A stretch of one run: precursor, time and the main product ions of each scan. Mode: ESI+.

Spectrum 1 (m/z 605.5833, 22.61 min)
large, >50%:
588.4435; 570.5066; 299.2011; 346.3083
small, <15%:
569.5243; 345.4001

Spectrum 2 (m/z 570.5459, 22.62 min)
large, >50%:
272.2233
medium, 15-50%:
225.0990; 299.1731; 254.2278; 328.2531
small, <15%:
135.0002; 271.2502; 496.4634; 149.0379; 137.0333; 207.1147; 151.1145; 123.0722; 172.0763; 158.1110; 121.0064; 253.2035; 163.1178

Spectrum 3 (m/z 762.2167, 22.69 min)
large, >50%:
184.0730
medium, 15-50%:
638.5842
small, <15%:
149.0445; 283.0480; 343.0136; 281.0505; 185.0769; 146.9817; 301.0579; 299.0610; 221.0841; 417.0357; 282.0511; 361.0255; 357.0664; 223.0814; 294.3139; 341.0173

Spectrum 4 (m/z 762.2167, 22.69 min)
large, >50%:
638.4781
medium, 15-50%:
183.9822; 282.9288; 505.0551; 506.9985; 506.0565
small, <15%:
280.9530; 281.9452; 431.0849; 433.1095; 283.9604; 432.0206; 301.0744; 504.2377; 743.5726; 342.9999; 357.0255; 185.0269

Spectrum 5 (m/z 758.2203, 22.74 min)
large, >50%:
281.0510; 184.0732; 341.0175; 299.0614; 149.0448; 415.0367
medium, 15-50%:
221.0843; 359.0284; 355.0698; 225.0426; 147.0655; 429.0885
small, <15%:
344.9761; 239.0951; 326.9662; 285.0097; 207.0320; 475.0029

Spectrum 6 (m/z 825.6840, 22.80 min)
large, >50%:
184.0436
medium, 15-50%:
766.5681; 807.6553
small, <15%:
795.8372; 765.4746

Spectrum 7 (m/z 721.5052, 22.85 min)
large, >50%:
184.0732
medium, 15-50%:
596.6020; 394.9565; 678.5010; 122.9500; 162.0736; 227.9627; 438.8685; 501.2621; 180.0587; 413.6899; 404.8542; 441.7824; 161.1781

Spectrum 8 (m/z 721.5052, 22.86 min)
large, >50%:
661.3827; 703.5528
medium, 15-50%:
704.6013; 686.7277; 694.6062; 597.5134; 663.4142; 184.0684; 662.4753; 658.4733; 580.5891
small, <15%:
689.6457; 675.6691; 633.1498; 664.4641; 415.3865; 493.4081; 668.8608

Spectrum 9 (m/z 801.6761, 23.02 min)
large, >50%:
183.9646
small, <15%:
783.5843; 184.9556; 782.5670

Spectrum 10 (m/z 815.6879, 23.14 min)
large, >50%:
184.0151
medium, 15-50%:
797.5555; 185.0298
small, <15%:
186.0354

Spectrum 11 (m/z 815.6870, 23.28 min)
large, >50%:
184.0438
medium, 15-50%:
797.6068; 185.0016
small, <15%:
186.0518

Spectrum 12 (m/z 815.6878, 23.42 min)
large, >50%:
183.9771
medium, 15-50%:
184.9486; 797.5750
small, <15%:
185.9725

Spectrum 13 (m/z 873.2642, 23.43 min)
large, >50%:
813.5300; 814.6217
medium, 15-50%:
843.7484; 855.6628
small, <15%:
309.2410; 689.6404; 854.5545; 835.6970; 812.6082; 540.2361; 268.1534; 836.7446; 798.8550; 789.6389; 729.8447; 663.0105; 807.7292; 785.8398

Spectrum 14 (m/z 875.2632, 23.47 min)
large, >50%:
184.0732
medium, 15-50%:
146.9815
small, <15%:
692.5029; 815.5936; 340.8996; 98.0800; 573.1778; 222.2774; 308.7681; 159.8677; 697.8226; 182.0768; 336.6685; 285.0055

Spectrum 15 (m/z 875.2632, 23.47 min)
large, >50%:
815.5481
medium, 15-50%:
816.6122; 836.5247; 835.7028
small, <15%:
692.6367; 845.3026; 844.4513; 184.0222; 857.7401; 550.3661; 846.6326; 691.6402; 639.3454

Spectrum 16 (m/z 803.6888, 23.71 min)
large, >50%:
184.0036
medium, 15-50%:
184.9852; 784.6122
small, <15%:
785.6103; 186.0085

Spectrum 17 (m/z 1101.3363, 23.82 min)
large, >50%:
237.0793
medium, 15-50%:
238.0797; 239.0755
small, <15%:
223.0637; 163.0606; 311.0972; 207.0700; 207.0337; 240.0778; 225.0530

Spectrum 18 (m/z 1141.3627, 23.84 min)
large, >50%:
1081.9574; 996.7203; 1124.7583; 738.6017; 986.5797; 1060.4432; 1044.3584; 823.9557; 814.7197
medium, 15-50%:
1057.1000; 1092.6617; 1029.4562; 977.9593; 780.6210; 496.4998; 656.6953; 1063.8666; 824.9120

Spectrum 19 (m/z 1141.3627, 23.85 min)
large, >50%:
1122.8160; 1123.9969; 821.0093
medium, 15-50%:
1081.8358; 1124.8705; 1083.6342; 901.9060; 1036.7595; 823.5532; 1056.6199; 900.7957; 807.6392; 842.7150; 1071.7279; 1082.6315; 1081.1323; 811.6213; 397.1912

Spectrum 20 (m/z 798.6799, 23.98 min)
large, >50%:
780.6108
medium, 15-50%:
618.5844
small, <15%:
636.5060; 739.5914

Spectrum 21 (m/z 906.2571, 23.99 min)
large, >50%:
355.0698; 184.0732; 341.0174; 221.0843; 281.0510; 359.0284
medium, 15-50%:
149.0448; 299.0616; 225.0428; 429.0883; 285.0095; 400.9842; 415.0366; 239.0949
small, <15%:
147.0655; 266.9989; 207.0321; 185.0769

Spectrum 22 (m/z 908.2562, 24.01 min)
large, >50%:
221.0842; 355.0695; 149.0447; 341.0175; 281.0511; 359.0283; 357.0669
medium, 15-50%:
343.0152; 356.0703; 225.0428; 299.0615; 342.0180; 361.0264; 285.0092; 239.0951; 429.0879; 147.0655; 222.0847

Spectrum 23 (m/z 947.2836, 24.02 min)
large, >50%:
931.6659; 929.9346; 863.6492; 888.4995; 911.5156
medium, 15-50%:
889.6204; 912.6212; 859.8057; 918.0884; 913.6548; 790.7935; 930.7194; 765.8815; 845.6143; 874.4297; 886.3077; 768.6682; 594.4555

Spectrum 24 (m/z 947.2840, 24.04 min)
large, >50%:
928.7125; 929.7775; 911.7482
medium, 15-50%:
884.6596; 930.5177; 690.6804; 915.0361; 546.4793; 561.3982; 891.5303; 886.1187; 757.4710; 887.4217; 677.3649; 900.4786; 865.8568; 901.5497; 889.6918

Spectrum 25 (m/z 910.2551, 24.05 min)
large, >50%:
221.0842; 357.0674; 149.0448; 343.0157; 356.0699; 361.0254
medium, 15-50%:
281.0509; 341.0170; 355.0689; 225.0428; 283.0480; 342.0173; 223.0806; 359.0305; 299.0613; 222.0849; 147.0656; 431.0873

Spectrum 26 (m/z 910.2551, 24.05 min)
large, >50%:
431.0046; 430.0446
medium, 15-50%:
431.9913; 433.0037; 356.9979; 428.9794; 354.9702; 355.9864; 342.8871; 341.9076; 340.9209; 825.6398; 357.9618
small, <15%:
893.0656; 359.0200; 281.0349; 283.0059; 824.6128

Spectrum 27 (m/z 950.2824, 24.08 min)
large, >50%:
932.9321
medium, 15-50%:
548.4114; 891.6765; 932.2569; 865.5834; 478.3092; 889.4654; 886.4534; 910.6743; 862.6736; 890.7585; 864.6189; 914.8716; 615.2816; 647.0583
small, <15%:
624.9365; 542.2662; 913.3715

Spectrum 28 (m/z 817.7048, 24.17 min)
large, >50%:
184.0301
medium, 15-50%:
799.6787; 185.0439
small, <15%:
186.0226

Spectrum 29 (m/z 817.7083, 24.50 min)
large, >50%:
184.0145
small, <15%:
799.6811; 184.9903; 561.3568

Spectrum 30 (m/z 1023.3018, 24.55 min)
large, >50%:
1005.7439; 1004.9268; 571.4623
medium, 15-50%:
962.8243; 893.8516; 963.8047; 503.4864; 979.8140; 782.5410; 887.6034; 934.0830; 966.1870; 446.3371; 557.6176; 903.6583; 985.7485
small, <15%:
1006.6436; 633.0818

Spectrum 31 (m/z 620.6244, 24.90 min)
large, >50%:
602.5420; 601.5571; 265.2103; 264.2054
medium, 15-50%:
266.1981
small, <15%:
590.5408; 589.5832; 250.1955; 251.1919; 283.2224; 282.2137; 354.3162; 355.3148; 252.1812

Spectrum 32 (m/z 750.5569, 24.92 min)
large, >50%:
732.5888; 715.6046; 626.6624; 733.5732
medium, 15-50%:
381.2099; 690.5395; 663.3652; 390.3182; 665.5506; 672.5441; 691.5645; 689.8364; 731.6675; 626.0366; 687.5314; 692.6118; 707.4697; 671.4862

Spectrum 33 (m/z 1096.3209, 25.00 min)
large, >50%:
1078.8064; 1037.7677
medium, 15-50%:
1075.9156; 1020.0641; 1022.1376; 981.1096; 1078.0159; 1038.9661; 1036.1602; 584.9211; 1057.9165; 431.3181; 1011.8577; 988.2986; 1065.8940; 983.7899; 837.5536; 907.0378

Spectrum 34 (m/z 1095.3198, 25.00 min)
large, >50%:
1077.8389; 1035.6582; 1058.4707; 1076.9863
medium, 15-50%:
1074.9010; 951.9088; 1037.7327; 813.5088; 965.8665; 1049.0095; 851.5185; 1008.3024; 991.7941; 740.6923; 814.6168; 1034.8798; 679.7686; 1010.5776

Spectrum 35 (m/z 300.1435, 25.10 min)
large, >50%:
282.1293; 240.2398; 283.1288; 240.9580; 242.1887
medium, 15-50%:
257.9856; 196.9374; 262.1688; 254.1890; 270.0909; 265.2858; 272.1386
small, <15%:
155.9454; 113.1497; 264.2915; 245.1139; 229.9529; 236.0799

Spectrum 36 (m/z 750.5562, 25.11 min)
large, >50%:
732.5340; 733.5732; 626.5377; 715.4290
medium, 15-50%:
690.5321; 731.4789; 663.3499; 453.0225; 714.4492; 692.4271; 432.3124; 652.5298; 689.7829; 390.2391; 665.1886; 433.2081; 434.3630
small, <15%:
451.2131

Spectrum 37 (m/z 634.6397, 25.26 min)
large, >50%:
265.2717; 264.2685
medium, 15-50%:
266.2750; 283.2822; 616.6365; 282.2791
small, <15%:
253.2720; 252.2684; 368.3887; 284.2850; 634.6437; 254.2756

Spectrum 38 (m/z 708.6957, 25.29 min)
large, >50%:
650.5971; 632.6841; 690.6350
medium, 15-50%:
691.5329; 341.2966; 673.6056; 411.3703; 648.6207; 689.9221
small, <15%:
700.0055; 323.1455; 672.4213; 409.3304; 649.7285; 549.5455; 651.2173; 435.5085; 575.5267

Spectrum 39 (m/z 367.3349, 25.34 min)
large, >50%:
145.0157; 159.0625; 147.0570; 241.1806; 255.2057; 219.1964; 133.0308
medium, 15-50%:
173.1019; 227.2454; 187.0985; 201.1565; 311.3372; 161.0687; 213.2226; 247.2359; 199.1223; 285.2219; 259.2478

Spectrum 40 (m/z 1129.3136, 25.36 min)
large, >50%:
221.0841; 281.0507; 355.0696; 341.0172; 149.0447; 225.0425; 299.0613
medium, 15-50%:
359.0282; 285.0095; 356.0700; 239.0948; 342.0179; 266.9986; 282.0511; 147.0656; 207.0319; 415.0363; 360.0276

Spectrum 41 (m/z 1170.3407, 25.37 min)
large, >50%:
1151.8335; 1152.8823
medium, 15-50%:
1046.1670; 1109.9078; 1096.0903; 1149.9321; 927.8208; 879.9252; 637.4057; 994.1152; 1088.7820; 825.7263; 883.9404; 902.0369; 954.1918; 699.7730; 1098.1392
small, <15%:
1065.7723

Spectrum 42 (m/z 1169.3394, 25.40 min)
large, >50%:
1150.7648; 1151.8405; 437.2014
medium, 15-50%:
1122.9193; 937.8613; 1152.7827; 606.0189; 1088.7401; 752.4309; 900.8024; 979.1281; 821.8170; 835.3676; 386.0128; 1065.2145; 1138.9485; 1117.1733; 1035.6508

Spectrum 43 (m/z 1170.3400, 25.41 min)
large, >50%:
1154.2588; 837.3734; 800.5198
medium, 15-50%:
1133.7250; 667.1979; 1120.8092; 1005.9640; 1039.9167; 907.7476; 762.4695; 1004.5567; 1111.7288; 1114.1647; 977.6443
small, <15%:
810.5434; 874.6425; 1112.6389; 1110.1528

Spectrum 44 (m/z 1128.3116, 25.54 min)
large, >50%:
221.0840; 341.0173; 355.0690; 281.0504; 149.0447; 299.0609; 359.0283; 225.0428
medium, 15-50%:
285.0090; 266.9990; 239.0955; 147.0656; 344.9755; 415.0334; 400.9844; 207.0318; 1110.8309
small, <15%:
429.0883

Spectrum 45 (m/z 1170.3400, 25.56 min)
large, >50%:
1152.7819; 1153.8347
medium, 15-50%:
1111.0088; 1112.2412; 1113.1731; 1125.0985; 707.4609; 943.2687; 774.1786; 917.7787; 919.7338
small, <15%:
883.7385; 887.4835; 1039.6991; 957.1204; 1119.1151; 650.4836; 1086.0171

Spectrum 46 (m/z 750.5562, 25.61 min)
large, >50%:
453.3951; 451.3329; 479.3640; 561.4489
medium, 15-50%:
491.3632; 575.4643; 733.6694; 465.3773; 477.3472; 547.4286; 505.3913; 549.4745; 533.3906; 507.4078; 732.5975; 589.5554
small, <15%:
519.4247; 603.4700

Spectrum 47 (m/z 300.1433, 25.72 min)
large, >50%:
282.2240; 283.1238; 272.1967
medium, 15-50%:
239.9494; 198.0293; 169.7875; 241.2361; 283.8189; 171.0898; 264.2278; 203.1034; 194.0468; 154.0810; 226.0439; 223.1437
small, <15%:
183.1651; 172.1482; 72.0641

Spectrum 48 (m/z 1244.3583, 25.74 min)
large, >50%:
896.8993; 1227.8635; 1217.2793
medium, 15-50%:
1227.1085; 1208.1628; 482.2975; 938.0954; 1197.8115; 1077.3729; 1133.2445; 619.6819; 1228.7279; 1162.9741; 881.8947; 862.7047; 1182.8682; 1193.7836
small, <15%:
1185.9528

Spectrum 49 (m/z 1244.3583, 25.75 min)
large, >50%:
1226.2009
medium, 15-50%:
1227.0618; 895.7456; 1185.2296; 1193.9088; 923.7325; 1227.6781
small, <15%:
1236.4095; 409.1671; 1194.7789; 1170.0107; 1111.9406; 1084.6895; 1184.2997; 1235.6672; 1101.7740; 960.4361; 1191.5687

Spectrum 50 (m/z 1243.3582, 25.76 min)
large, >50%:
1226.0139; 1224.9547
small, <15%:
1182.9368; 1111.0402; 1200.0475; 1186.0092; 1185.0475; 1060.0732; 1207.5735; 1097.9963; 922.5315; 1156.0120; 1183.8602; 641.3382; 1083.8810; 1110.0673; 1083.1857; 1158.4747

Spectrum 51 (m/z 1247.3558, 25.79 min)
large, >50%:
1229.0349; 1187.7167
medium, 15-50%:
949.8734; 763.6231; 1195.6830; 1229.8721; 870.2747; 1188.5179; 912.8293; 1231.7091; 898.6930; 985.9714; 505.5023; 981.3854; 1140.6931; 1055.0081; 1030.2206; 475.5104

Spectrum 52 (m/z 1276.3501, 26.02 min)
large, >50%:
221.0842; 281.0508; 149.0448; 225.0430; 355.0697; 341.0172; 299.0614
medium, 15-50%:
359.0285; 285.0094; 239.0948; 147.0658; 207.0323; 282.0510; 342.0183; 356.0710; 222.0855; 300.0629; 415.0363

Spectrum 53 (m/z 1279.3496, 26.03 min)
large, >50%:
355.0559; 429.0432; 430.0781; 356.0664
medium, 15-50%:
431.0786; 281.0584; 357.0701; 503.0397; 505.0722; 341.0351; 504.0881; 342.0775; 506.0836; 325.1112; 282.0179; 343.0042
small, <15%:
358.0782; 432.0792

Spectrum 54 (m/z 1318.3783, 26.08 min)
large, >50%:
1302.3258; 1301.6235; 1259.0304; 865.8676; 1234.7278; 1260.0276; 1274.7115; 1273.8779
medium, 15-50%:
1095.2183; 701.6029; 1208.1306; 1231.9423; 545.4614; 1041.0691; 1213.8112; 999.0590; 1130.8375; 1291.0104

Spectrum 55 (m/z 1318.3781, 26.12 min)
large, >50%:
1299.8553; 1300.9431; 866.5760
medium, 15-50%:
1282.1853; 1135.0074; 983.6033; 1231.1573; 1273.7297; 1236.2852; 991.0330; 513.4197; 1229.9354; 1005.8363
small, <15%:
1034.4320; 967.8860; 1187.8324; 814.6724; 954.5690

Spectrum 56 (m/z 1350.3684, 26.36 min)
large, >50%:
355.0698; 221.0841; 281.0510; 341.0176; 149.0446; 299.0612; 225.0426
medium, 15-50%:
359.0280; 415.0347; 429.0873; 285.0094; 207.0321; 266.9987; 147.0658; 239.0957
small, <15%:
400.9837; 295.1032; 209.0134

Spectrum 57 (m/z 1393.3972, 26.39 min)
large, >50%:
1375.3610; 1334.7556
medium, 15-50%:
1374.5146; 1376.1119; 1283.4775; 794.4268; 1045.0266; 977.3545; 1359.0220; 595.3340; 1132.1823; 1232.7334; 356.8967
small, <15%:
1276.1130; 949.7511; 767.3835; 968.6992; 1246.4456

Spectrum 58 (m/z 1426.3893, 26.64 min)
large, >50%:
429.1004; 355.0418
medium, 15-50%:
341.1231; 503.1359; 430.0878; 356.1099; 431.0875; 504.1121; 326.8744; 1407.9811
small, <15%:
505.1809; 342.0426; 343.0547; 415.0612; 357.0547; 325.0182; 417.0707; 416.1753

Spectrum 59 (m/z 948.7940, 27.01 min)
large, >50%:
931.7692
medium, 15-50%:
651.5418; 601.5544; 649.5389; 599.5055
small, <15%:
626.5520; 931.0386; 627.5352; 625.5473; 602.5438; 913.7508; 603.5425; 653.5463; 339.3181; 313.2630

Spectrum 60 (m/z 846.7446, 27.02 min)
large, >50%:
575.4242; 547.3831
medium, 15-50%:
829.6531
small, <15%:
524.4396; 525.4166; 573.4714; 549.4109; 601.4556; 577.4343; 579.4664; 523.4408; 578.4373; 572.4568; 603.4803

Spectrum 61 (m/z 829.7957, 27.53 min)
large, >50%:
570.5468
medium, 15-50%:
523.4711
small, <15%:
225.2211; 272.2964; 95.0852; 109.1009

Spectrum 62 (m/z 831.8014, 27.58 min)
large, >50%:
572.5024; 571.5262
medium, 15-50%:
525.4387; 524.4705; 570.5566
small, <15%:
523.4509; 575.4435; 814.7132; 549.4310; 577.5389; 603.5947; 813.7454

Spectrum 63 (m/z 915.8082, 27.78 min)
large, >50%:
898.8150; 616.4965
medium, 15-50%:
618.6028; 602.6086; 615.5377; 601.5236; 617.5405
small, <15%:
628.6168; 897.9504; 590.5859; 591.5483; 594.5023; 880.6727; 592.5813; 593.5219; 630.5536; 620.6924; 589.5273

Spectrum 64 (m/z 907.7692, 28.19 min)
large, >50%:
907.7632; 625.5370
medium, 15-50%:
623.5251; 627.5397
small, <15%:
603.5422; 626.5247; 605.5480; 651.5453; 624.7199; 601.5750; 606.5594; 607.5915; 604.5385; 628.5271; 599.5502

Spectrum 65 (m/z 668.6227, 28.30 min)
large, >50%:
370.3712; 371.3834
medium, 15-50%:
369.3277
small, <15%:
651.6476; 650.7353

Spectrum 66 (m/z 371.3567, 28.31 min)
large, >50%:
244.1846; 260.2250; 258.2050; 245.1932; 288.2408; 234.1893; 216.1659; 259.2120; 190.1307; 162.0637; 289.2505; 274.2073; 261.1859
medium, 15-50%:
204.1578; 135.0380; 243.1148; 230.1568; 161.0643

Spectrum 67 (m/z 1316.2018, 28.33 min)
large, >50%:
1297.8822; 1298.9039
medium, 15-50%:
905.7911; 1256.2112; 1110.1226; 1280.5978
small, <15%:
1197.3440; 353.1674; 1120.2650; 1202.8068

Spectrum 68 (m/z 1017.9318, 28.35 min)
large, >50%:
369.2754; 649.5319
medium, 15-50%:
647.5245
small, <15%:
493.4172; 565.4382; 729.5397

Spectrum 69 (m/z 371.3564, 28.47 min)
large, >50%:
244.1880; 289.2419; 245.1832; 258.2561; 162.0311; 260.1923; 261.3120
medium, 15-50%:
274.2179; 161.0501; 288.2048; 259.1927; 275.2691; 234.1808; 136.1030; 190.1071; 204.2111; 147.0050; 135.0133

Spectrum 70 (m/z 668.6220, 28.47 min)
large, >50%:
370.3517; 371.4313
medium, 15-50%:
369.4572
small, <15%:
651.6677; 650.8305

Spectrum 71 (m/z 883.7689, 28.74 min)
large, >50%:
883.7631; 599.4985; 627.5375
medium, 15-50%:
601.5013
small, <15%:
600.5140; 579.5287; 605.6181; 577.4992; 626.6724; 628.5263; 602.4969; 625.6147

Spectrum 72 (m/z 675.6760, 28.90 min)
large, >50%:
306.2477; 305.2444
medium, 15-50%:
307.2507; 370.3585; 371.3570; 369.3493
small, <15%:
427.4937; 302.7418; 235.9844; 128.0235; 277.9103; 129.8798

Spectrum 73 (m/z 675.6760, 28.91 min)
large, >50%:
306.2508; 305.2369; 369.3542
medium, 15-50%:
307.2106
small, <15%:
658.8906; 657.6283

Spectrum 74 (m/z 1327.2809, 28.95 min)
large, >50%:
1265.6292; 1297.3853; 675.7283; 1071.6876; 1292.4158
medium, 15-50%:
1287.1514; 1105.3241; 782.8811; 1269.0066; 1309.0361
small, <15%:
1192.7107

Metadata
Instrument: LTQ Velos ETD
Study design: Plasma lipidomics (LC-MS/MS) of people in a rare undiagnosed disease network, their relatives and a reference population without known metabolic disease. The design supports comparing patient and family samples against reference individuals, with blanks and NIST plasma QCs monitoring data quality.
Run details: method: LC-MS/MS lipidomics positive mode; run type: pooled QC
Title: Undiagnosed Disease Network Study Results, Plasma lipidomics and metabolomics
